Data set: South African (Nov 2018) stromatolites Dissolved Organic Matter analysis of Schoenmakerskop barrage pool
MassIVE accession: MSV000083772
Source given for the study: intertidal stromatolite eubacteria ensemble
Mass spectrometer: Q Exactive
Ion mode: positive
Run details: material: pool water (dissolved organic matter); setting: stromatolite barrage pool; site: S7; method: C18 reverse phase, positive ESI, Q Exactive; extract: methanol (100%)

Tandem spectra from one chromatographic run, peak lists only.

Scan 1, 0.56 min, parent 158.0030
78.9972 10
97.0076 42
106.9919 49
111.9682 4
125.0024 100

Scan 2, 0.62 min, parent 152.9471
84.0114 7
88.9902 9
102.0218 50
107.0007 27
112.0060 8
120.0323 14
125.0113 6
130.0166 100
148.0269 18

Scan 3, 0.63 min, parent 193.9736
107.0489 7
114.0549 4
122.0191 42
130.0166 20
134.8529 5
134.8864 25
135.0439 100
149.0708 6
152.8972 20
158.0980 6
170.9075 8
176.0726 6

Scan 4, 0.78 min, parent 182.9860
90.9477 9
113.9637 100
128.0192 18
131.9742 50
141.9585 19
159.9691 26

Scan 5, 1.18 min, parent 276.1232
84.0446 3
85.0285 2
97.0648 2
102.0549 9
112.0756 2
115.0753 5
116.0707 4
126.0550 4
138.0550 6
144.0655 2
162.0764 3
168.0652 2
216.1231 34
230.1189 2
232.1116 4
232.1490 3
258.1140 3
276.1251 100

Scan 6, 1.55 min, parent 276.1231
84.0446 4
96.0443 4
98.0600 5
126.0549 12
138.0549 74
144.0655 16
168.0655 13
186.0762 10
216.1230 10
258.1146 4
276.1252 100

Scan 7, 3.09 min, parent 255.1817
93.0699 9
107.0855 10
109.1012 9
113.0708 4
126.1277 22
135.1168 100
152.1434 6
169.1336 6
178.1225 7
194.0808 6
195.1491 47
209.1293 9
212.1757 45
238.1551 53
255.1783 54

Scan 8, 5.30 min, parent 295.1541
107.0855 27
109.0648 32
119.0855 26
123.0804 23
131.0855 24
135.0804 24
137.0961 27
147.0804 26
149.0962 26
151.0754 26
159.1169 23
161.0961 30
217.1222 24
231.1378 34
249.1482 23
259.1326 28
277.1435 49
295.1496 100

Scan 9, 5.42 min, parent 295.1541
95.0855 24
99.0440 40
107.0855 31
109.0648 35
119.0855 22
123.0804 32
125.0960 35
133.1011 22
135.0803 27
149.0961 21
159.1168 32
161.0960 22
195.1014 44
259.1328 23
277.1057 45
277.1430 36
277.1899 34
295.1499 100

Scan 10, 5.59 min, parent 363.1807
81.0700 19
87.0441 23
95.0491 19
109.0648 19
155.1429 20
173.0957 20
187.1116 19
229.1214 20
271.1330 20
281.1536 19
299.1287 25
299.1646 25
317.1387 23
327.1234 19
327.1597 27
345.1342 36
345.1713 41
363.1830 100

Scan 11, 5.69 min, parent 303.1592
81.0701 7
107.0856 6
119.0855 6
133.1010 7
151.0390 25
159.0802 6
161.0960 8
187.0748 10
205.0852 8
217.0855 10
219.1012 7
243.1118 6
243.1381 10
247.0964 79
257.1263 10
285.1199 15
285.1490 44
303.1609 100

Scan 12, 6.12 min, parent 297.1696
81.0700 39
93.0699 38
99.0440 50
107.0855 49
109.0648 38
109.1012 49
111.0804 64
119.0855 38
123.0804 41
127.0388 59
153.0910 42
169.1223 42
191.1067 42
219.1019 46
233.1171 41
261.1485 40
279.1225 45
279.1589 100

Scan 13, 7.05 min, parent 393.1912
81.0700 53
95.0492 49
95.0856 72
104.0705 49
107.0855 74
109.0648 63
109.1012 64
119.0855 65
121.1012 59
123.0804 52
133.1012 47
135.0804 47
137.0961 51
161.0961 44
179.1067 59
329.1740 46
347.1839 45
375.1789 100

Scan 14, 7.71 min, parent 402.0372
81.0700 56
95.0856 67
99.0442 67
107.0854 63
109.0648 56
109.1011 58
119.0855 58
121.1012 61
135.0804 55
163.0310 72
172.9920 83
174.9891 88
181.1012 80
182.1088 73
199.0074 100
201.0046 99
217.0784 53
402.0384 94

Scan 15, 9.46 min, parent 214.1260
102.0008 100
214.1259 50

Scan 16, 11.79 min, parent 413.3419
81.0700 39
83.0856 30
93.0700 13
95.0855 26
97.1012 10
105.0696 10
107.0856 21
109.1012 14
119.0855 9
121.1012 11
123.1165 11
133.1009 13
135.1164 10
145.1011 14
147.1170 13
159.1169 11
395.3314 15
413.3443 100

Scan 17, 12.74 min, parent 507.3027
97.0284 100
164.9889 6
194.9995 28
237.0102 17
507.3021 80

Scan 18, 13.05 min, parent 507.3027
97.0284 97
164.9890 5
194.9995 29
237.0102 16
507.3025 100

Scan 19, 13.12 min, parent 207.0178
115.9640 100
116.9719 6
133.9745 41
156.9906 10
165.1135 5
165.9908 8
184.0015 15
